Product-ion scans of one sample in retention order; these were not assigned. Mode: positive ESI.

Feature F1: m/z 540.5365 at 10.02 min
MZ	Relative intensity
264.267	261
270.276	282
282.280	136
284.305	203
298.315	118
299.311	128
302.305	120
522.521	677
523.525	228
540.533	1000

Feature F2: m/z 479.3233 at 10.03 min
MZ	Relative intensity
98.985	272
155.105	65
258.303	65
267.169	83
310.990	73
311.138	62
344.937	85
436.365	73
438.959	70
479.322	1000

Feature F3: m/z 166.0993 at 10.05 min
MZ	Relative intensity
83.060	35
84.042	34
109.076	35
122.098	31
124.086	1000
125.075	55
148.087	61
166.099	899

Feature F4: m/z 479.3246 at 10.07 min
MZ	Relative intensity
86.057	49
98.985	130
311.133	165
329.152	53
341.208	62
431.011	68
431.355	75
435.357	103
477.156	64
479.326	1000

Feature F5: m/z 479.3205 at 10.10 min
MZ	Relative intensity
98.989	103
111.116	40
124.936	36
209.086	60
267.978	57
274.090	43
311.136	79
437.389	54
477.480	46
479.322	1000

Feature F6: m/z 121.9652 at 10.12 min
MZ	Relative intensity
104.049	75
121.965	1000

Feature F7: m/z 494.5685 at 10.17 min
MZ	Relative intensity
97.099	51
130.113	43
151.069	49
165.055	49
171.157	39
187.034	80
237.241	49
451.170	49
492.552	43
494.564	1000

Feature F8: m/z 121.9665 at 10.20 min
MZ	Relative intensity
121.967	1000
122.072	141
122.095	100

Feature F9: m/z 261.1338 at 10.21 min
MZ	Relative intensity
90.978	561
124.089	561
138.110	1000
191.905	463
202.074	585

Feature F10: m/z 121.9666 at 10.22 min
MZ	Relative intensity
121.075	190
121.968	1000
122.073	59
122.096	193

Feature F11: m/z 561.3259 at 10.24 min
MZ	Relative intensity
123.081	115
124.090	230
263.240	132
266.294	118
282.275	162
520.262	108
546.997	132
559.383	1000
559.517	220
561.325	456

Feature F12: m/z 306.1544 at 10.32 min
MZ	Relative intensity
91.055	662
92.060	450
187.087	312
212.241	850
213.241	250
231.062	363
304.224	250
304.300	1000

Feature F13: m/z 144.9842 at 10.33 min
MZ	Relative intensity
85.041	48
104.046	36
114.906	22
121.966	1000
123.966	45
131.963	243
144.982	214

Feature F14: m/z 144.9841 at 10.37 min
MZ	Relative intensity
104.045	31
121.966	1000
131.961	249
144.981	266

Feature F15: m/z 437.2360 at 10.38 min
MZ	Relative intensity
98.985	1000
99.117	75
267.178	69
269.114	72
319.192	99
379.210	66
412.108	81
435.229	78
435.341	84
437.236	522

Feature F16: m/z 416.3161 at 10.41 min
MZ	Relative intensity
76.041	168
101.069	106
109.104	106
163.148	153
233.179	103
321.237	88
323.270	141
341.289	241
414.297	143
416.313	1000

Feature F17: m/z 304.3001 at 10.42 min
MZ	Relative intensity
109.002	690
149.093	762
155.964	571
158.966	500
190.017	619
214.998	881
245.168	786
258.009	1000
286.079	524
302.303	1000

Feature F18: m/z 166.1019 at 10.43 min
MZ	Relative intensity
123.090	45
124.087	1000
125.072	158
126.067	71
148.092	53
150.090	65
151.118	45
152.004	37
166.099	982

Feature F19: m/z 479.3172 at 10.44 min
MZ	Relative intensity
98.986	1000
124.938	404
226.945	404
234.037	509
267.170	438
268.170	474
301.688	561
417.252	456
418.305	421
443.356	596

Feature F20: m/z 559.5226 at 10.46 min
MZ	Relative intensity
98.984	725
99.077	725
124.089	925
125.073	775
177.160	725
328.301	675
480.249	725
512.053	1000
534.528	750
556.420	975

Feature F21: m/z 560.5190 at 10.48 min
MZ	Relative intensity
87.051	131
104.069	77
170.029	136
248.833	113
264.247	127
473.215	109
541.430	81
556.751	118
558.304	104
560.517	1000

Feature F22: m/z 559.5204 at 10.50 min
MZ	Relative intensity
124.081	21
211.097	18
226.043	18
345.307	16
493.939	19
515.313	18
528.447	16
557.366	21
557.435	21
559.521	1000

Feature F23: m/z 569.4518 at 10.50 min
MZ	Relative intensity
158.940	72
170.158	89
227.203	108
267.285	89
283.159	67
523.282	83
566.516	111
567.309	69
567.361	111
569.454	1000

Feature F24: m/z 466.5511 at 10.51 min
MZ	Relative intensity
85.102	548
93.070	595
104.996	1000
169.028	524
240.262	476
300.900	619
399.139	500
407.204	429
461.765	429
464.289	476

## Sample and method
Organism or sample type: Homo sapiens
Acquired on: maXis
Study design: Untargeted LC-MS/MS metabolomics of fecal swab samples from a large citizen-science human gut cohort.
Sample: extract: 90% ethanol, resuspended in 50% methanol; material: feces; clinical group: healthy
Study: AmericanGut3K dataset
